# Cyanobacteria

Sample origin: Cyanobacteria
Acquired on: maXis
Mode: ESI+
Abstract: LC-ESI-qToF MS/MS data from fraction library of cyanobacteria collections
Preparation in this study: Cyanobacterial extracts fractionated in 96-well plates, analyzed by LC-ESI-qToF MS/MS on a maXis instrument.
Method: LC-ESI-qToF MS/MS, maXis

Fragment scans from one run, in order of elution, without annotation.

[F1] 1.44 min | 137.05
mz        I [%]
===================
90.48     32
97.99     67
99.49     39
107.00    51
107.50    22
108.49    34
116.00    100
117.50    16
125.01    18
127.51    15

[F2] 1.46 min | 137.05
mz        I [%]
===================
90.48     25
97.99     43
99.49     23
107.00    100
108.49    13
116.00    77
117.00    13
117.49    17
125.01    19
127.51    12

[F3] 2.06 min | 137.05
mz        I [%]
===================
75.41     11
90.48     14
97.99     68
99.49     23
100.00    16
107.00    62
108.49    18
115.02    16
116.00    100
128.51    11

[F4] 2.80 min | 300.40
mz        I [%]
===================
69.39     8
140.14    12
162.97    12
171.12    8
220.93    9
240.98    16
257.24    15
264.23    14
300.28    100
300.78    61

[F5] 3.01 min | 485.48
mz        I [%]
===================
82.20     24
291.65    21
321.12    23
413.27    57
414.29    33
430.30    33
448.30    27
470.28    100
485.29    29
485.83    26

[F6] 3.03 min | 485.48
mz        I [%]
===================
321.10    38
337.25    37
402.89    36
412.29    64
413.27    100
448.30    36
452.27    55
464.68    40
466.32    41
470.29    50

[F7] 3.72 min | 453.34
mz        I [%]
===================
250.89    4
265.34    4
296.91    5
351.42    5
371.91    4
381.85    5
384.89    4
400.33    4
404.06    5
453.17    100

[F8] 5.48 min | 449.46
mz        I [%]
===================
103.93    9
150.64    10
316.42    9
356.96    9
373.87    9
403.15    9
407.92    9
432.28    11
447.28    10
449.28    100

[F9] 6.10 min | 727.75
mz        I [%]
===================
226.95    7
295.10    4
334.91    4
606.84    5
621.26    4
641.71    5
646.77    4
657.17    4
670.15    4
727.46    100

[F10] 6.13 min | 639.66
mz        I [%]
===================
90.98     10
133.99    8
162.94    8
318.13    10
330.86    10
366.95    7
513.27    9
555.26    7
575.83    8
639.41    100

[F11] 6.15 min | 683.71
mz        I [%]
===================
222.93    3
226.95    6
276.95    3
286.12    3
367.18    3
532.78    4
549.99    3
593.10    3
679.49    3
683.43    100

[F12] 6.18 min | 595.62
mz        I [%]
===================
135.04    6
174.50    6
217.36    6
230.08    6
324.90    6
498.29    6
505.84    7
509.27    6
510.30    6
595.38    100

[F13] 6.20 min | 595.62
mz        I [%]
===================
94.99     3
179.12    4
424.80    3
447.41    3
483.85    4
509.27    6
593.00    3
595.38    100
595.48    4
595.78    4

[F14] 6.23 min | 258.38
mz        I [%]
===================
70.99     6
146.08    6
160.14    6
161.13    6
178.99    8
179.35    6
209.15    6
256.27    8
256.30    13
258.28    100

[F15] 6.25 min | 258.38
mz        I [%]
===================
80.51     4
93.31     4
135.06    5
148.92    5
151.11    5
201.16    4
239.36    4
256.26    11
256.30    5
258.28    100

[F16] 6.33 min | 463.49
mz        I [%]
===================
134.10    6
188.07    4
254.59    5
280.46    5
377.19    4
389.95    4
425.84    4
442.23    4
461.27    4
463.30    100

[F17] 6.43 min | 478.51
mz        I [%]
===================
242.92    5
271.99    5
380.31    4
434.25    5
454.33    4
462.30    4
475.32    4
475.48    4
477.00    4
478.32    100

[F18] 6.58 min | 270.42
mz        I [%]
===================
171.02    3
201.02    2
203.92    3
207.45    2
219.12    2
234.01    3
237.27    2
254.07    2
270.09    2
270.31    100

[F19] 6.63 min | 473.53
mz        I [%]
===================
218.92    13
224.91    8
239.94    7
308.95    8
327.20    8
373.03    8
412.97    7
415.13    7
470.27    8
473.34    100

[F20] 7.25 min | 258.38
mz        I [%]
===================
123.12    8
139.12    7
149.04    7
194.90    7
195.57    8
219.12    8
223.85    8
233.00    7
239.92    7
258.28    100

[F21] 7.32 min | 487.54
mz        I [%]
===================
226.95    10
247.49    7
401.17    8
409.00    7
418.87    7
442.20    7
472.29    7
487.26    7
487.30    9
487.36    100

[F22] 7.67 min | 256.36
mz        I [%]
===================
118.18    4
163.15    3
177.18    3
187.17    3
189.17    3
195.28    4
197.60    4
241.44    3
256.26    100
256.34    5

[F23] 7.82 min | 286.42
mz        I [%]
===================
51.54     3
75.91     4
113.06    3
141.16    3
194.09    3
220.93    8
243.00    4
243.07    4
284.29    11
286.31    100

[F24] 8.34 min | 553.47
mz        I [%]
===================
158.96    7
214.11    7
220.93    6
226.95    6
238.93    6
262.93    7
305.90    8
350.88    7
398.91    8
553.26    100

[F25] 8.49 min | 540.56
mz        I [%]
===================
298.16    10
404.91    9
417.23    8
485.84    9
498.53    11
510.03    10
537.85    8
538.36    10
540.35    62
540.86    100

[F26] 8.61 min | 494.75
mz        I [%]
===================
144.07    13
158.96    12
226.95    27
267.23    12
288.92    41
360.88    12
385.19    13
448.10    12
493.24    12
494.56    100

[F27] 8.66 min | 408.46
mz        I [%]
===================
192.13    14
220.17    11
221.17    49
222.18    17
236.16    48
250.18    100
251.18    12
266.17    18
303.12    11
362.30    26

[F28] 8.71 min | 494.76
mz        I [%]
===================
226.95    37
276.15    9
288.92    50
347.24    10
356.91    10
362.92    16
370.08    10
421.16    10
425.15    10
494.56    100

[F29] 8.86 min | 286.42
mz        I [%]
===================
106.08    4
149.67    4
220.94    8
222.90    4
251.14    5
280.35    5
280.93    6
284.29    13
284.35    4
286.31    100

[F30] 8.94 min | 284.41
mz        I [%]
===================
102.09    2
111.12    2
120.76    3
162.07    2
257.39    3
258.74    2
263.14    2
268.29    2
279.15    3
284.29    100

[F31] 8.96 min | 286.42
mz        I [%]
===================
74.74     5
129.09    4
149.02    4
222.90    4
245.18    4
246.98    4
283.00    4
284.29    81
284.34    5
286.31    100

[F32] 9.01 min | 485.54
mz        I [%]
===================
117.09    11
175.16    10
214.66    14
288.92    16
350.89    10
450.29    11
452.30    11
476.74    10
481.29    10
485.35    100

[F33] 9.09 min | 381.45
mz        I [%]
===================
95.44     11
108.36    11
109.10    25
127.11    27
239.23    12
240.23    11
242.90    12
295.18    11
381.17    13
381.30    100

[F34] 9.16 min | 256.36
mz        I [%]
===================
50.28     3
52.89     3
85.85     3
142.01    3
183.17    3
231.95    3
238.25    4
242.82    3
252.23    3
256.26    100

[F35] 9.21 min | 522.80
mz        I [%]
===================
133.08    4
226.95    5
268.30    5
313.21    4
320.87    6
326.89    4
430.91    4
495.81    4
503.82    5
522.60    100

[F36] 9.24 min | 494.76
mz        I [%]
===================
144.07    3
188.10    3
226.95    18
328.39    3
381.29    4
486.35    3
492.24    3
494.57    100
494.64    4
494.99    4

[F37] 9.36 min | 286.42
mz        I [%]
===================
75.59     3
83.53     4
101.90    4
181.13    4
200.07    4
268.30    4
284.23    4
284.30    10
286.31    100
286.80    4

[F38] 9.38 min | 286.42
mz        I [%]
===================
115.08    6
120.39    7
139.36    5
184.88    5
191.22    6
248.50    5
263.41    5
268.07    6
284.29    11
286.31    100

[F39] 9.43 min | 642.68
mz        I [%]
===================
159.97    8
226.95    10
356.07    6
612.44    6
639.94    6
640.45    10
640.95    7
642.42    100
642.78    6
642.93    63

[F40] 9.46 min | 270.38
mz        I [%]
===================
181.83    8
220.99    8
221.49    8
228.15    9
232.21    9
237.18    8
242.71    10
253.17    8
253.72    9
270.28    100

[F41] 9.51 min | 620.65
mz        I [%]
===================
158.97    4
269.88    5
430.91    5
465.91    5
617.43    5
617.94    11
618.43    9
618.93    4
620.41    100
620.91    57

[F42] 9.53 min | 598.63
mz        I [%]
===================
144.08    4
221.14    4
226.95    9
258.85    5
292.18    4
336.26    5
362.93    6
587.40    9
598.39    100
598.89    34

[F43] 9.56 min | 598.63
mz        I [%]
===================
226.95    9
235.12    6
263.14    6
283.25    6
346.79    6
362.92    6
595.93    11
596.44    6
598.39    100
598.90    43

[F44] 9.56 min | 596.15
mz        I [%]
===================
232.13    61
235.13    86
253.88    61
273.17    58
336.26    62
389.27    73
459.84    57
587.39    58
595.92    100
596.41    77

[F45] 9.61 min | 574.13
mz        I [%]
===================
184.89    65
199.12    70
252.88    67
300.16    70
326.80    79
381.28    77
421.24    70
472.35    76
573.91    100
574.34    85

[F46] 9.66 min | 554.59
mz        I [%]
===================
232.63    3
524.87    5
534.89    3
542.90    4
551.63    4
551.89    10
552.41    4
554.37    100
554.66    3
554.87    64

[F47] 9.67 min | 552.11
mz        I [%]
===================
158.96    81
173.15    76
177.12    78
222.91    73
253.16    92
268.96    83
358.80    92
508.55    100
543.39    86
552.40    92

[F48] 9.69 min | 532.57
mz        I [%]
===================
103.38    10
144.07    13
144.58    11
226.95    12
309.00    10
398.89    12
509.32    10
530.38    19
532.36    100
532.86    41

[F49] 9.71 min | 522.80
mz        I [%]
===================
184.89    7
226.95    3
239.16    3
270.32    5
320.86    8
388.86    3
457.85    4
522.51    4
522.60    100
522.66    5

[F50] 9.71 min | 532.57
mz        I [%]
===================
158.96    12
225.11    8
521.86    8
522.35    9
529.36    10
529.48    9
529.55    9
530.60    8
532.36    100
532.86    57

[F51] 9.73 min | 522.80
mz        I [%]
===================
144.08    3
198.10    2
270.31    4
320.87    4
368.28    2
374.23    3
466.91    2
520.57    2
522.60    100
523.07    2

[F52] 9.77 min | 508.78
mz        I [%]
===================
166.09    85
203.04    90
219.07    81
297.23    82
308.89    76
442.88    92
451.80    100
471.09    77
508.53    95
508.75    77

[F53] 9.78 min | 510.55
mz        I [%]
===================
226.95    8
306.89    9
373.21    8
499.35    13
499.86    7
500.35    11
508.58    14
508.90    9
510.34    100
510.85    58

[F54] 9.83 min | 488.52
mz        I [%]
===================
356.92    6
366.97    3
476.50    3
477.34    3
477.85    6
481.27    3
485.35    4
485.79    4
488.33    100
488.83    54

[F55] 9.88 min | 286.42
mz        I [%]
===================
123.11    5
167.85    6
195.64    5
218.92    5
220.94    6
263.89    6
265.40    7
284.29    13
284.33    7
286.31    100

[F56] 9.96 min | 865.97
mz        I [%]
===================
158.96    10
226.95    31
456.82    12
465.22    9
592.81    11
593.26    11
601.21    10
663.47    9
801.44    9
865.62    100

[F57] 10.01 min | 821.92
mz        I [%]
===================
158.96    14
226.95    19
243.94    8
362.91    11
444.84    8
552.87    8
566.89    9
686.46    8
691.80    8
821.60    100

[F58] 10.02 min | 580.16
mz        I [%]
===================
272.69    42
430.92    65
442.88    43
482.55    37
512.20    37
573.09    36
576.89    49
577.35    100
577.40    35
580.45    38

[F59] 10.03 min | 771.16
mz        I [%]
===================
158.96    16
226.95    100
362.92    43
430.91    29
498.90    71
566.89    37
634.87    46
636.89    18
702.86    26
770.84    19

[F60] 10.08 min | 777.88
mz        I [%]
===================
168.91    9
226.95    16
304.18    10
306.18    12
309.12    11
496.31    9
611.10    9
640.82    9
660.35    10
777.57    100

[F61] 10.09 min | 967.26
mz        I [%]
===================
226.95    8
359.37    5
494.57    100
495.30    35
495.57    42
496.30    15
496.57    14
838.85    7
966.87    6
967.61    15

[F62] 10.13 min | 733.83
mz        I [%]
===================
158.96    8
226.95    18
247.05    8
402.81    10
404.91    9
495.57    9
622.22    9
722.37    10
733.54    100
733.61    9

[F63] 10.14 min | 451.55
mz        I [%]
===================
220.93    3
226.95    3
259.03    2
306.89    2
346.80    2
370.82    3
383.31    3
413.26    8
414.25    4
451.38    100

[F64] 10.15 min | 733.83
mz        I [%]
===================
200.95    11
226.95    13
228.97    11
294.95    10
320.85    10
362.93    10
430.92    14
450.09    11
568.91    10
733.54    100

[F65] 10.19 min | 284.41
mz        I [%]
===================
126.13    2
128.15    2
142.19    2
177.56    1
230.88    1
235.89    1
243.89    2
261.90    2
268.30    2
284.29    100

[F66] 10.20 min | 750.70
mz        I [%]
===================
158.96    15
226.95    24
362.93    14
430.91    13
446.89    13
709.38    100
710.38    32
711.38    67
712.37    15
713.38    14

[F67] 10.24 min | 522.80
mz        I [%]
===================
158.96    2
318.87    2
320.86    4
385.17    3
388.84    6
388.91    2
389.85    3
456.84    3
520.58    6
522.60    100

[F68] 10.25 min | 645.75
mz        I [%]
===================
226.95    15
261.14    10
442.87    15
444.86    11
497.79    12
507.13    11
512.86    11
561.61    10
631.63    15
645.49    100

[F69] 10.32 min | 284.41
mz        I [%]
===================
72.68     5
150.47    5
187.58    8
217.89    5
232.30    6
243.88    6
255.43    6
259.89    5
266.28    11
284.29    100

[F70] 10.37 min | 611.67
mz        I [%]
===================
226.95    21
283.27    8
320.86    10
375.89    8
404.91    12
611.33    10
611.42    100
611.52    10
611.79    11
611.93    80

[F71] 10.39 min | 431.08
mz        I [%]
===================
128.88    5
158.96    19
210.06    5
226.95    100
227.96    5
228.95    6
397.17    5
399.26    6
428.73    5
429.32    11

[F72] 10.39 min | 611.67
mz        I [%]
===================
132.99    5
158.96    6
200.96    9
226.95    11
336.92    5
404.91    6
501.48    5
573.00    6
611.42    100
611.93    78

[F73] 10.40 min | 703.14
mz        I [%]
===================
149.06    8
158.96    29
226.95    43
294.94    17
362.93    14
430.91    100
494.56    11
498.90    23
566.89    21
701.57    8

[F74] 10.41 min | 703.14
mz        I [%]
===================
158.96    30
226.95    55
362.92    30
430.91    100
431.92    8
432.92    7
498.90    17
566.89    20
566.99    6
567.89    8

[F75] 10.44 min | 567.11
mz        I [%]
===================
158.96    36
160.97    11
184.89    12
226.95    100
294.94    19
362.84    12
362.93    47
430.92    48
500.32    12
532.36    11

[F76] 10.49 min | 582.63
mz        I [%]
===================
226.95    13
227.96    10
228.50    10
244.85    11
244.93    10
312.01    10
447.90    10
580.64    10
582.40    100
582.91    33

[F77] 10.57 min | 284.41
mz        I [%]
===================
129.69    6
158.96    7
171.06    7
175.98    8
202.86    6
202.97    8
211.83    8
244.51    6
282.26    6
284.29    100

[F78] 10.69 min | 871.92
mz        I [%]
===================
226.95    44
362.93    22
430.91    41
498.90    32
533.25    21
566.90    18
592.26    26
593.27    42
594.27    25
871.57    100

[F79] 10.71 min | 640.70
mz        I [%]
===================
158.96    4
226.95    8
362.93    4
371.16    3
429.31    3
507.14    3
611.43    4
617.53    3
640.44    100
640.95    80

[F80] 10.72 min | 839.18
mz        I [%]
===================
226.95    100
362.92    23
404.91    9
430.91    17
498.90    9
566.89    36
567.89    9
634.88    10
702.86    34
770.84    11

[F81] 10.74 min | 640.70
mz        I [%]
===================
158.97    6
226.95    9
371.16    5
437.14    3
507.14    3
637.35    3
638.47    4
638.66    3
640.44    100
640.95    61

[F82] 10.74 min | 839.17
mz        I [%]
===================
226.95    100
227.95    24
228.95    16
294.94    21
430.91    53
498.89    22
566.89    56
567.89    26
634.87    32
702.86    52

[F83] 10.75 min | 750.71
mz        I [%]
===================
158.96    17
209.05    12
226.95    44
495.58    13
693.35    21
709.38    100
710.39    42
711.38    44
712.38    14
747.88    17

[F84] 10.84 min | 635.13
mz        I [%]
===================
81.04     11
158.96    46
226.95    100
362.93    71
363.92    25
430.91    46
431.91    12
498.90    25
633.42    11
635.47    11

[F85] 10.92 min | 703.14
mz        I [%]
===================
158.96    31
226.95    79
228.96    15
294.94    10
362.93    29
430.91    100
431.92    17
498.90    18
566.89    19
634.87    17

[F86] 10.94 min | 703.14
mz        I [%]
===================
102.68    6
158.96    25
226.95    81
294.93    8
362.92    46
430.91    100
431.92    10
498.90    34
499.90    11
566.88    36

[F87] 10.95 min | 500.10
mz        I [%]
===================
158.96    16
184.89    8
222.42    7
226.95    100
252.87    9
294.94    8
362.10    7
362.93    9
497.57    10
497.83    8

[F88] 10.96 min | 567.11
mz        I [%]
===================
158.96    11
226.95    100
227.95    10
294.94    34
362.93    66
363.93    7
364.92    7
430.91    50
431.92    11
522.56    10

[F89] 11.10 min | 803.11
mz        I [%]
===================
158.96    13
226.95    100
227.96    11
331.12    12
362.93    22
430.91    30
463.88    14
498.90    17
566.90    13
800.52    10

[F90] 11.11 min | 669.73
mz        I [%]
===================
226.95    13
301.21    3
362.93    12
430.91    13
447.92    3
498.90    6
666.99    3
669.46    100
669.66    3
669.96    71

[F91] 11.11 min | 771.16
mz        I [%]
===================
158.96    15
226.95    100
227.95    10
362.93    20
430.91    37
466.23    10
498.90    25
566.88    31
634.88    16
768.70    11

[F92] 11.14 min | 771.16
mz        I [%]
===================
158.96    49
207.32    11
226.95    100
362.92    51
430.91    27
498.90    51
566.89    15
634.87    26
635.86    13
701.38    13

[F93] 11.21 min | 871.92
mz        I [%]
===================
226.95    18
362.93    6
430.91    14
533.25    21
534.26    8
592.27    15
593.28    40
594.28    20
702.86    6
871.58    100

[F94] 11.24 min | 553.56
mz        I [%]
===================
158.97    15
420.89    15
441.21    15
497.28    100
498.28    48
499.29    14
550.63    19
551.63    14
553.37    28
553.89    24

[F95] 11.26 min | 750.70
mz        I [%]
===================
158.96    9
226.95    13
430.91    11
653.33    8
696.35    7
709.38    100
710.38    50
711.38    68
712.38    19
713.38    8

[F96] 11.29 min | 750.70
mz        I [%]
===================
158.97    8
226.95    27
430.91    17
693.35    18
694.34    8
709.38    100
710.38    40
711.38    68
712.39    15
746.85    10

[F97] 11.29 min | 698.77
mz        I [%]
===================
158.96    19
226.95    100
362.93    24
430.92    58
431.92    11
498.90    12
566.89    33
669.47    17
696.64    12
698.49    15

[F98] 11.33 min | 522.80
mz        I [%]
===================
216.92    2
218.92    1
226.95    1
252.87    1
270.31    3
320.86    2
362.92    1
388.85    3
520.57    3
522.59    100

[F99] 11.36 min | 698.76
mz        I [%]
===================
226.95    100
311.29    21
362.93    18
430.91    61
498.90    12
566.89    12
634.88    17
696.64    9
698.49    48
698.98    61

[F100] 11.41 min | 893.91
mz        I [%]
===================
150.95    10
216.92    16
226.95    31
362.93    15
412.24    10
539.24    100
540.25    18
592.81    14
615.25    12
893.56    47

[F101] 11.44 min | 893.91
mz        I [%]
===================
226.95    40
362.93    14
494.56    27
539.24    100
540.25    26
541.23    20
542.26    17
692.86    17
857.03    14
893.55    44

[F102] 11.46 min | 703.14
mz        I [%]
===================
158.96    30
226.95    93
362.93    35
430.91    100
431.91    11
498.90    23
566.89    26
634.88    10
699.48    11
702.87    10

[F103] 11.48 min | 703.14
mz        I [%]
===================
158.96    35
226.95    100
362.92    50
430.91    53
431.91    18
498.90    16
566.89    17
698.99    15
699.49    16
702.85    18

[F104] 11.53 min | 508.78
mz        I [%]
===================
139.13    9
166.89    9
226.95    9
256.29    9
282.32    9
306.01    9
371.16    14
430.91    9
453.80    11
508.58    100

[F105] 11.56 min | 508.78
mz        I [%]
===================
156.14    9
227.95    8
242.28    8
269.96    10
284.29    10
304.89    17
305.89    8
471.69    7
506.56    8
508.58    100

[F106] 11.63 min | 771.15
mz        I [%]
===================
158.96    24
226.95    100
294.94    10
362.93    49
430.92    55
431.91    9
498.90    80
499.90    12
566.89    43
634.88    20

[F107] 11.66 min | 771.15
mz        I [%]
===================
158.96    21
226.95    100
227.96    17
362.92    35
430.91    42
430.99    9
498.90    38
566.90    20
634.88    24
702.86    15

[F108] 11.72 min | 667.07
mz        I [%]
===================
158.96    25
226.95    100
294.93    11
362.93    38
430.91    21
474.95    9
498.90    14
634.88    10
658.22    9
665.47    11

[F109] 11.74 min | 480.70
mz        I [%]
===================
134.27    5
226.95    6
256.26    16
257.26    4
312.33    4
337.83    5
371.16    5
385.22    4
478.53    4
480.51    100

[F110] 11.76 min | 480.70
mz        I [%]
===================
90.32     5
111.15    4
228.23    8
242.92    3
256.26    19
269.19    4
328.31    3
379.86    3
441.31    4
480.51    100

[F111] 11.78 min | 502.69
mz        I [%]
===================
158.96    3
184.89    2
226.95    11
320.87    3
363.93    3
388.85    3
500.36    2
500.51    3
502.34    3
502.49    100

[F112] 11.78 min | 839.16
mz        I [%]
===================
158.96    19
226.95    100
294.94    26
362.93    11
430.92    33
498.90    14
566.89    34
634.87    15
702.86    17
837.57    16

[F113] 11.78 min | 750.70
mz        I [%]
===================
226.95    43
362.92    20
693.36    17
702.87    17
709.38    100
710.38    50
711.38    34
712.38    33
713.40    18
750.51    21

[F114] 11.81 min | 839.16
mz        I [%]
===================
158.96    37
226.95    100
227.96    15
330.16    12
362.93    33
430.91    31
498.90    16
566.89    60
634.88    28
702.86    27

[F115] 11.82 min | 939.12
mz        I [%]
===================
158.97    12
226.95    100
362.92    28
430.91    26
498.90    14
526.83    12
566.88    18
634.88    18
770.84    15
803.80    12

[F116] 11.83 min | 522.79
mz        I [%]
===================
254.28    2
270.32    2
320.86    5
456.84    2
480.51    21
481.51    6
482.51    2
520.54    2
520.58    4
522.60    100

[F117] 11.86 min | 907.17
mz        I [%]
===================
158.96    14
226.95    100
362.92    27
430.92    22
498.90    24
566.88    17
634.87    33
702.86    35
770.86    21
904.57    13

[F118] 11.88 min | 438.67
mz        I [%]
===================
157.12    7
158.96    8
203.69    8
232.10    8
305.18    7
326.03    7
362.36    9
371.16    12
372.16    14
438.50    100
